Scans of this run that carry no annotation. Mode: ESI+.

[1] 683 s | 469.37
469.37 [10000]  467.54 [2223]  466.53 [1533]  467.30 [504]  466.82 [293]  466.32 [286]  469.54 [222]  200.95 [212]  469.25 [208]  467.81 [192]  404.93 [182]  439.92 [175]  466.47 [172]  337.06 [168]  467.10 [165]  261.10 [161]  401.15 [161]  429.36 [161]  451.47 [158]  96.15 [155]  313.17 [155]  113.13 [151]  270.32 [151]  317.36 [151]  299.12 [148]  469.02 [148]  224.62 [141]  252.88 [141]

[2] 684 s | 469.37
469.36 [10000]  467.54 [1975]  466.53 [1616]  433.14 [280]  226.95 [221]  467.28 [211]  329.83 [188]  467.38 [188]  427.32 [178]  88.88 [171]  467.33 [171]  299.91 [168]  104.12 [155]  266.99 [155]  450.23 [155]  401.23 [151]  340.74 [148]  449.93 [148]  433.26 [145]  467.11 [145]  129.99 [142]  183.11 [142]  252.12 [142]  337.12 [142]  420.80 [142]  469.17 [142]  318.91 [138]  467.80 [138]

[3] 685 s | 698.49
226.95 [10000]  698.48 [9785]  566.89 [5830]  430.91 [4834]  362.93 [1754]  498.91 [1443]  158.96 [1345]  272.21 [1169]  634.88 [1150]  385.20 [1130]  249.17 [1092]  496.95 [1092]  698.67 [1092]  193.08 [1033]  56.81 [1014]  324.21 [994]  660.44 [994]  245.18 [955]  566.96 [936]  624.56 [916]  263.14 [897]  284.08 [897]  645.85 [897]  528.83 [877]  695.61 [858]  696.42 [818]  329.18 [780]  611.39 [780]

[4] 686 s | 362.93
226.95 [10000]  158.96 [8779]  363.17 [1251]  363.24 [1241]  361.14 [1134]  159.97 [997]  90.98 [870]  363.13 [840]  172.53 [694]  361.22 [665]  363.20 [626]  293.21 [587]  68.23 [557]  305.18 [547]  287.31 [528]  119.09 [479]  142.90 [479]  303.15 [479]  194.00 [459]  272.90 [459]  179.44 [440]  134.03 [430]  169.01 [430]  160.97 [410]  73.96 [401]  96.74 [401]  180.22 [391]  363.29 [391]

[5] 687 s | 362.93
226.95 [10000]  158.96 [5161]  361.23 [1741]  360.23 [823]  90.98 [668]  363.24 [622]  360.32 [552]  180.04 [458]  360.72 [458]  86.58 [420]  149.11 [412]  226.91 [412]  105.51 [404]  76.88 [388]  208.26 [388]  64.12 [365]  135.50 [365]  227.96 [365]  362.70 [365]  298.01 [357]  113.50 [350]  185.13 [342]  228.96 [342]  295.12 [342]  137.66 [334]  81.43 [319]  363.29 [311]  133.10 [303]

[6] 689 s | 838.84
226.95 [10000]  566.89 [6025]  702.86 [3333]  158.96 [2937]  430.91 [2825]  634.87 [1921]  362.92 [1808]  227.96 [1694]  770.84 [1638]  431.92 [1562]  498.90 [1281]  836.59 [1243]  78.20 [1168]  166.31 [979]  419.01 [979]  291.14 [923]  516.18 [923]  803.07 [923]  391.14 [885]  160.98 [866]  294.94 [866]  566.96 [866]  252.88 [847]  542.76 [829]  704.87 [829]  105.07 [810]  361.15 [810]  428.88 [810]

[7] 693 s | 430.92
226.95 [10000]  158.96 [2666]  429.37 [1672]  165.09 [1394]  320.86 [897]  74.65 [751]  364.99 [728]  143.48 [679]  227.95 [667]  428.31 [630]  431.18 [606]  362.94 [594]  228.94 [570]  203.12 [545]  168.77 [533]  428.35 [533]  268.29 [509]  184.89 [497]  57.23 [485]  151.11 [461]  429.23 [449]  230.08 [436]  429.27 [436]  222.97 [424]  376.18 [424]  428.14 [424]  294.94 [315]

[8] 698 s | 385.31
385.30 [10000]  383.28 [3276]  383.41 [1582]  151.87 [1093]  342.23 [1093]  181.01 [979]  367.41 [961]  309.10 [923]  385.12 [923]  383.31 [885]  385.18 [885]  182.00 [866]  342.34 [866]  385.24 [866]  158.96 [847]  226.95 [829]  317.20 [829]  337.19 [829]  341.86 [829]  195.06 [810]  220.09 [810]  285.88 [810]  309.96 [791]  173.01 [772]  252.87 [772]  330.21 [772]  317.93 [715]  382.26 [715]

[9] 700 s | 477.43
477.42 [10000]  475.32 [7539]  233.92 [4590]  477.50 [3606]  242.28 [3525]  477.35 [3525]  226.95 [3362]  402.36 [3279]  294.41 [3115]  334.85 [3115]  343.13 [3115]  387.02 [3115]  228.27 [3032]  137.48 [2869]  477.30 [2622]  270.98 [2542]

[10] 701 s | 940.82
226.95 [10000]  634.87 [2450]  702.87 [1898]  362.93 [1479]  940.64 [1170]  496.57 [1104]  430.92 [1038]  460.43 [1016]  427.33 [994]  459.15 [971]  940.60 [971]  158.96 [949]  229.08 [949]  493.34 [949]  495.57 [949]  227.95 [927]  243.93 [927]  189.05 [905]  423.11 [905]  434.10 [905]  438.51 [905]  566.88 [905]  146.12 [883]  281.63 [883]  466.54 [883]  237.14 [861]  310.83 [861]  510.79 [861]

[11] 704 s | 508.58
508.57 [10000]  256.26 [2305]  506.57 [1914]  506.53 [1692]  508.32 [1283]  505.52 [1152]  256.32 [1115]  132.98 [1097]  465.37 [1078]  506.77 [1060]  251.20 [1041]  419.79 [1003]  501.99 [1003]  503.48 [948]  504.82 [948]  505.32 [930]  371.17 [911]  466.39 [911]  505.38 [911]  469.41 [892]  158.96 [873]  464.51 [855]  504.93 [818]  326.06 [781]  493.57 [781]  268.29 [762]  322.85 [762]  262.22 [743]

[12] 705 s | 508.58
508.58 [10000]  465.37 [1854]  466.38 [1411]  506.33 [1276]  284.30 [850]  465.46 [850]  229.21 [833]  252.25 [816]  490.16 [816]  340.95 [765]  508.44 [765]  270.32 [731]  328.81 [731]  508.33 [731]  256.27 [714]  336.32 [714]  226.95 [681]  303.16 [681]  371.17 [681]  472.76 [681]  506.27 [681]  336.25 [663]  354.37 [663]  443.00 [646]  508.65 [646]  316.03 [612]  440.15 [595]  506.57 [595]

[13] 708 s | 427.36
226.95 [10000]  427.36 [1626]  427.30 [1464]  158.96 [1236]  294.94 [1203]  425.26 [1203]  385.23 [943]  174.63 [911]  297.94 [911]  369.16 [911]  205.12 [894]  227.96 [894]  140.13 [878]  89.73 [845]  146.12 [764]  64.27 [748]  362.93 [732]  227.59 [715]  81.22 [634]  385.18 [634]  427.25 [602]  422.54 [585]  357.15 [455]

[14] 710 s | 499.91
226.95 [10000]  362.93 [2153]  496.57 [2122]  158.97 [1190]  227.95 [1170]  430.92 [880]  294.94 [849]  497.57 [642]  497.33 [569]  99.90 [559]  60.35 [538]  496.84 [538]  362.96 [528]  78.40 [518]  433.28 [497]  466.78 [476]  162.94 [466]  498.32 [466]  90.97 [445]  63.74 [435]  175.87 [435]  226.99 [435]  254.28 [424]  197.25 [414]  485.35 [414]  500.24 [414]  188.10 [393]  226.61 [393]

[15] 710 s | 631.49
226.95 [10000]  362.93 [7568]  158.96 [6050]  430.91 [5576]  631.48 [2754]  263.16 [1714]  631.40 [1561]  631.46 [1454]  566.90 [1367]  498.90 [1301]  147.58 [1237]  254.29 [1237]  152.12 [1193]  110.03 [1128]  551.35 [1128]  98.42 [1107]  628.40 [1085]  357.16 [1063]  431.30 [1063]  292.97 [1041]  122.11 [1019]  347.26 [1019]  301.20 [998]  348.26 [998]  375.26 [998]  631.23 [998]  313.28 [976]  398.21 [976]

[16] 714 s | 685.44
685.44 [10000]  226.95 [51]

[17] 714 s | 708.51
708.51 [10000]  495.26 [9873]  663.45 [8125]  551.33 [6108]  552.33 [3579]  664.46 [2690]  439.20 [2637]  496.27 [2090]  607.39 [1426]  608.39 [1039]  383.14 [997]  665.46 [933]  663.51 [825]  497.27 [782]  687.45 [707]  553.42 [675]  362.92 [665]  540.88 [632]  106.54 [622]  609.40 [579]  423.53 [568]  705.46 [568]  329.24 [547]  432.31 [547]  706.45 [547]  704.49 [536]  430.93 [525]  503.36 [515]

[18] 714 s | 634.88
226.95 [10000]  362.93 [9175]  430.91 [7954]  158.96 [4282]  498.90 [2369]  363.93 [2239]  386.17 [1305]  460.15 [1305]  60.96 [1239]  597.36 [1065]  90.98 [1044]  113.10 [1044]  130.89 [1044]  256.95 [1044]  590.27 [1000]  226.63 [978]  226.99 [978]  632.54 [978]  213.85 [956]  302.85 [956]  523.95 [956]  528.29 [956]  498.95 [935]  160.97 [913]  264.16 [913]  301.21 [913]  432.92 [913]  632.43 [913]

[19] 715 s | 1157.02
494.56 [10000]  495.57 [3882]  226.95 [2142]  685.43 [1145]  1156.96 [1008]  498.90 [965]  362.93 [647]  453.74 [647]  227.00 [636]  430.90 [636]  686.43 [636]  398.25 [615]  566.89 [615]  495.65 [562]  659.29 [551]  156.51 [530]  505.10 [520]  683.87 [520]  1085.33 [520]  1127.34 [520]  248.61 [498]  1136.75 [498]  158.96 [488]  494.38 [477]  888.82 [477]  1042.83 [477]  431.92 [467]  634.88 [467]

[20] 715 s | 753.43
685.43 [10000]  686.43 [5288]  753.42 [1554]  709.38 [1172]  687.44 [875]  430.91 [839]  712.39 [833]  710.39 [809]  226.95 [631]  711.39 [607]  749.50 [494]  566.89 [488]  751.52 [470]  362.93 [446]  688.43 [351]  231.19 [345]  684.38 [333]  277.17 [327]  751.45 [327]  702.87 [321]  228.96 [309]  70.44 [303]  158.96 [303]  753.74 [303]  298.93 [292]  751.33 [292]  94.06 [280]  95.07 [274]

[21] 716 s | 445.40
445.40 [10000]  226.96 [1399]  363.22 [989]  355.70 [952]  168.35 [933]  306.90 [895]  443.33 [895]  263.27 [877]  321.53 [858]  175.04 [821]  351.53 [821]  405.42 [784]  445.27 [709]  205.35 [690]  243.94 [671]  305.73 [671]  332.94 [653]  350.81 [653]  242.93 [616]  381.30 [616]  443.29 [466]

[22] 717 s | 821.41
685.44 [10000]  686.44 [4419]  430.92 [1515]  161.11 [1375]  163.12 [1305]  226.95 [1248]  362.93 [1248]  162.11 [1094]  428.04 [926]  93.12 [870]  73.71 [828]  685.62 [771]  687.45 [771]  294.94 [757]  819.54 [729]  684.33 [701]  607.40 [673]  687.53 [673]  470.76 [659]  498.90 [645]  48.38 [631]  566.90 [631]  489.84 [617]  161.56 [589]  733.56 [589]  117.08 [575]  466.22 [575]  819.76 [575]

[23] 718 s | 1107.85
685.43 [10000]  686.44 [4236]  430.92 [1927]  445.40 [1761]  687.45 [1672]  1107.84 [848]  226.95 [807]  446.40 [801]  362.93 [729]  726.45 [504]  838.84 [475]  688.04 [409]  688.44 [374]  498.91 [344]  1048.71 [344]  687.38 [332]  902.79 [326]  974.82 [320]  701.43 [314]  738.84 [302]  232.53 [297]  282.90 [297]  941.34 [291]  447.36 [285]  453.60 [285]  685.01 [273]  685.63 [273]  442.84 [267]

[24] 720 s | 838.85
226.95 [10000]  566.89 [3877]  362.93 [3196]  702.87 [3062]  634.88 [2379]  158.97 [2180]  175.12 [1963]  498.90 [1797]  294.94 [1564]  568.91 [1331]  173.08 [1248]  228.95 [1165]  347.17 [1098]  770.86 [1048]  430.91 [1031]  703.86 [1031]  685.43 [965]  60.36 [932]  208.00 [882]  303.16 [865]  702.96 [865]  57.40 [832]  177.14 [832]  151.66 [799]  179.16 [799]  178.15 [765]  231.00 [765]  90.95 [732]

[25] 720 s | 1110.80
685.43 [10000]  686.43 [6021]  226.95 [5186]  430.91 [4260]  452.52 [2708]  445.40 [2522]  362.92 [2407]  974.79 [2338]  158.96 [2222]  1108.86 [2177]  498.89 [1945]  294.93 [1643]  499.91 [1482]  1080.67 [1412]  847.09 [1273]  227.95 [1227]  687.44 [1227]  906.84 [1204]  1008.76 [1180]  430.15 [1134]  54.93 [1111]  803.11 [1111]  907.90 [1111]  1006.79 [1111]  447.31 [1065]  1107.83 [1065]  822.54 [1042]  940.80 [1042]

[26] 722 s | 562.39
296.16 [10000]  562.39 [8301]  226.95 [5645]  362.92 [4727]  430.92 [3535]  297.17 [3418]  294.94 [2227]  306.15 [2129]  158.96 [1973]  562.60 [1758]  207.15 [1484]  324.16 [1348]  560.48 [1348]  535.29 [1230]  260.14 [1152]  456.10 [1113]  146.39 [1074]  559.37 [1074]  560.39 [1055]  175.06 [977]  162.06 [938]  517.44 [918]  478.26 [898]  133.14 [879]  348.32 [879]  281.13 [859]  355.13 [859]  493.02 [859]

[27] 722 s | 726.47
685.44 [10000]  686.44 [3911]  687.44 [1072]  688.45 [260]

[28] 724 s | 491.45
491.44 [10000]  242.29 [1964]  491.31 [1783]  489.80 [1586]  488.47 [1477]  158.97 [1333]  271.32 [1207]  489.48 [1099]  491.37 [1045]  216.92 [1027]  489.43 [955]  354.89 [883]  443.37 [883]  479.26 [847]  488.85 [847]  349.38 [829]  445.87 [811]  435.11 [793]  206.86 [775]  369.19 [775]  422.87 [775]  450.36 [775]  487.40 [775]  270.32 [757]  359.94 [757]  489.33 [757]  199.11 [739]  233.53 [721]

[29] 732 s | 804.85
146.12 [10000]  226.95 [7920]  430.91 [2339]  498.90 [1803]  634.88 [1803]  294.93 [1653]  702.86 [1566]  566.89 [1395]  158.96 [1373]  362.93 [1331]  635.89 [1288]  107.45 [1223]  214.62 [1202]  226.99 [1202]  412.47 [1202]  227.95 [1094]  452.95 [1094]  564.47 [1030]  147.12 [1008]  195.41 [1008]  364.92 [1008]  361.21 [966]  529.17 [944]  629.26 [944]  295.95 [923]  654.44 [923]  761.74 [923]  802.08 [923]

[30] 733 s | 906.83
226.95 [10000]  702.87 [4158]  770.86 [3735]  634.88 [2983]  362.93 [2791]  430.92 [2391]  498.90 [2152]  566.90 [1765]  294.94 [1538]  771.85 [1355]  158.96 [1230]  703.86 [1230]  635.88 [1059]  227.96 [865]  906.82 [843]  494.56 [831]  838.84 [752]  667.38 [729]  249.16 [706]  873.11 [660]  839.85 [626]  770.10 [604]  374.20 [592]  284.26 [581]  783.79 [581]  489.28 [569]  685.32 [569]  874.79 [547]

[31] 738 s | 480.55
480.54 [10000]  478.39 [1144]  480.46 [1124]  146.92 [1006]  268.34 [986]  226.95 [947]  334.91 [947]  136.04 [809]  147.15 [809]  286.31 [789]  417.16 [789]  243.28 [769]  292.30 [769]  457.31 [769]  438.29 [750]  441.36 [730]  480.71 [730]  253.17 [710]  448.08 [710]  144.93 [690]  480.33 [671]  477.39 [651]  254.28 [631]

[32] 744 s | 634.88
362.93 [10000]  430.92 [10000]  226.95 [9912]  158.96 [5542]  235.13 [2549]  227.95 [1885]  566.91 [1663]  631.49 [1530]  632.45 [1375]  223.79 [1309]  432.93 [1263]  58.16 [1198]  117.39 [1131]  294.94 [1108]  276.16 [1086]  364.93 [1086]  563.31 [1086]  599.88 [1086]  234.53 [1064]  599.36 [1042]  468.95 [1020]  95.75 [998]  275.15 [998]  312.97 [975]  313.27 [975]  562.28 [975]  564.31 [975]  598.89 [975]

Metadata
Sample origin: Cyanobacteria
Mass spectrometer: maXis
Preparation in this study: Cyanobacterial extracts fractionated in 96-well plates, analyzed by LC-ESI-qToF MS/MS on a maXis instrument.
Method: LC-ESI-qToF MS/MS, maXis
Data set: Cyanobacteria
